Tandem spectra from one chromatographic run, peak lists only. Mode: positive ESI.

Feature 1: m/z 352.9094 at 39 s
77.0037,0.03
77.0154,0.05
77.0192,0.04
80.9485,0.11
90.9770,0.12
158.9639,0.07
216.9240,0.04
308.0102,0.05
308.0565,0.08
308.0867,0.07
333.0890,0.04
334.8976,0.10
335.3915,0.04
352.9088,1.00

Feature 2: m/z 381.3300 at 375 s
76.8765,0.01
86.0302,0.01
89.1254,0.01
113.0169,0.02
129.0481,0.13
131.0273,0.02
145.0428,0.16
147.0216,0.01
224.9517,0.01
347.2887,0.03
363.3195,0.07
365.2976,0.04
381.3295,1.00

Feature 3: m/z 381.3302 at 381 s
95.0163,0.01
113.0171,0.01
129.0480,0.11
131.0273,0.02
145.0428,0.14
147.0220,0.01
347.2885,0.02
363.3191,0.07
365.2996,0.03
381.3297,1.00

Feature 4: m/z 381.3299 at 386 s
113.0167,0.01
129.0480,0.11
131.0276,0.02
145.0428,0.16
147.0223,0.01
347.2872,0.02
363.3188,0.07
365.2980,0.03
381.3294,1.00

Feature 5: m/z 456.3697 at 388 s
153.0034,0.19
155.0191,0.21
171.0140,1.00
179.0552,0.11
197.0661,0.46
391.3042,0.05
433.3528,0.28

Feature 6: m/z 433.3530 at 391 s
76.8855,0.06
153.0034,0.16
155.0188,0.14
171.0140,1.00
179.0553,0.09
194.0304,0.05
197.0662,0.44
256.7601,0.05
433.3525,0.22

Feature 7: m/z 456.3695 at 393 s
153.0033,0.19
155.0191,0.17
171.0139,1.00
179.0554,0.10
194.0298,0.05
197.0660,0.46
391.3049,0.05
433.3528,0.30

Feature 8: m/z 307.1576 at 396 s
90.9771,0.14
197.0116,0.12
213.0067,0.27
214.9858,0.46
225.0437,0.15
229.0016,1.00
232.9972,0.14
239.0578,0.18
241.0375,0.12
247.0127,0.24
255.0537,0.26
257.0328,0.30
275.0429,0.10
307.1573,0.52

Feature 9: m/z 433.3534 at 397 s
153.0033,0.19
155.0192,0.18
171.0140,1.00
179.0561,0.10
197.0662,0.51
391.3076,0.05
433.3529,0.38

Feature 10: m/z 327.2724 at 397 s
77.0060,0.33
81.0703,0.05
95.0164,1.00
95.0859,0.05
98.9850,0.05
109.1018,0.04
118.0323,0.16
327.2728,0.46

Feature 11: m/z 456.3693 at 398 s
153.0033,0.20
155.0190,0.20
171.0139,1.00
179.0553,0.12
194.0302,0.05
197.0660,0.47
391.3066,0.05
433.3528,0.28

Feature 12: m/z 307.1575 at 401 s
197.0117,0.12
213.0063,0.23
214.9858,0.44
225.0432,0.13
229.0016,1.00
232.9962,0.20
239.0580,0.14
241.0372,0.11
247.0119,0.27
255.0532,0.22
257.0324,0.28
267.0903,0.11
283.0858,0.10
307.1574,0.46

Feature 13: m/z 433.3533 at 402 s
153.0033,0.18
155.0190,0.17
171.0140,1.00
179.0555,0.08
194.0296,0.06
197.0661,0.51
307.6698,0.05
391.3036,0.05
433.3528,0.39

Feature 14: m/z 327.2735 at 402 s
77.0060,0.32
95.0164,1.00
95.0859,0.04
118.0321,0.12
327.2721,0.33

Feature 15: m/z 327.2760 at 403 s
77.0060,0.31
95.0164,1.00
97.1015,0.05
118.0322,0.12
309.2607,0.05
327.2743,0.20

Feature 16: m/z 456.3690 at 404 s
153.0033,0.20
155.0190,0.19
171.0139,1.00
179.0553,0.11
194.0300,0.05
197.0660,0.48
391.3058,0.05
433.3525,0.27

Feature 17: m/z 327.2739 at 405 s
77.0059,0.31
95.0164,1.00
118.0321,0.11
309.2602,0.04
327.2719,0.31

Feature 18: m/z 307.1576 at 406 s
197.0121,0.15
198.9911,0.10
213.0066,0.29
214.9858,0.38
225.0425,0.11
229.0014,1.00
232.9957,0.14
239.0587,0.21
241.0370,0.14
247.0121,0.20
255.0537,0.21
257.0327,0.27
267.0898,0.09
307.1574,0.45

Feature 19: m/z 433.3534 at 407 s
153.0033,0.18
155.0191,0.21
171.0140,1.00
179.0555,0.09
194.0300,0.05
197.0660,0.49
220.0824,0.05
392.1929,0.09
433.3525,0.43

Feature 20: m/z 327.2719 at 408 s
77.0059,0.31
95.0163,1.00
95.0862,0.04
118.0321,0.10
327.2724,0.45

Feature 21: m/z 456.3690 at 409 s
153.0034,0.20
155.0190,0.21
171.0139,1.00
179.0553,0.10
194.0299,0.05
197.0660,0.46
391.3058,0.04
433.3527,0.30

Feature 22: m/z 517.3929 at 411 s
197.0119,0.13
198.9917,0.12
213.0068,0.17
214.9858,0.48
225.0434,0.10
229.0012,1.00
230.9808,0.12
232.9965,0.15
239.0582,0.13
247.0134,0.19
255.0540,0.14
257.0338,0.20
307.6756,0.11
517.3909,0.92

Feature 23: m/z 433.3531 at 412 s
153.0034,0.16
155.0192,0.15
171.0139,1.00
179.0558,0.08
181.0705,0.04
197.0659,0.44
307.6833,0.07
433.3525,0.38

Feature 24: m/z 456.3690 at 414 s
153.0033,0.20
155.0190,0.20
171.0139,1.00
179.0553,0.11
194.0300,0.06
197.0659,0.48
391.3056,0.05
433.3527,0.28

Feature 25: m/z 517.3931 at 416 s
197.0118,0.14
198.9902,0.12
213.0059,0.21
214.9854,0.43
225.0428,0.13
229.0015,1.00
230.9803,0.12
232.9969,0.12
239.0591,0.14
247.0107,0.21
255.0531,0.13
257.0324,0.15
307.6847,0.12
517.3914,0.74

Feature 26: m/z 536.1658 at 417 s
91.0578,0.09
149.0448,0.18
167.0556,0.25
225.0427,0.05
239.0948,0.07
281.0512,0.12
283.0305,0.08
299.0617,1.00
307.6667,0.05
344.9769,0.16
359.0303,0.08
415.0364,0.12
503.1064,0.05
518.3910,0.08

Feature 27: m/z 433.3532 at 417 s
153.0033,0.24
155.0193,0.16
171.0140,1.00
179.0558,0.10
194.0296,0.05
197.0661,0.60
220.0823,0.05
307.6666,0.08
307.6998,0.07
391.3040,0.06
433.3537,0.45

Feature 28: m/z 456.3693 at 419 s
153.0034,0.20
155.0190,0.18
171.0140,1.00
179.0555,0.11
194.0302,0.05
197.0661,0.49
220.0819,0.04
391.3059,0.05
433.3528,0.28

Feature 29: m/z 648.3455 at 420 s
229.0012,0.29
239.0586,0.08
241.0375,0.08
254.9630,0.07
255.0537,0.10
257.0318,0.11
283.0304,0.09
307.1575,1.00
325.0768,0.13
367.1228,0.07
383.1537,0.08
409.2077,0.09
411.1871,0.14
495.2260,0.07

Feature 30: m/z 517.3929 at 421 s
197.0126,0.12
198.9909,0.15
210.9925,0.09
213.0068,0.25
214.9862,0.41
229.0013,1.00
230.9805,0.12
232.9959,0.12
239.0588,0.10
247.0124,0.20
255.0534,0.12
257.0331,0.22
307.6864,0.15
517.3918,0.84

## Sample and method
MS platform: Q Exactive
This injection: run type: blank
Dataset: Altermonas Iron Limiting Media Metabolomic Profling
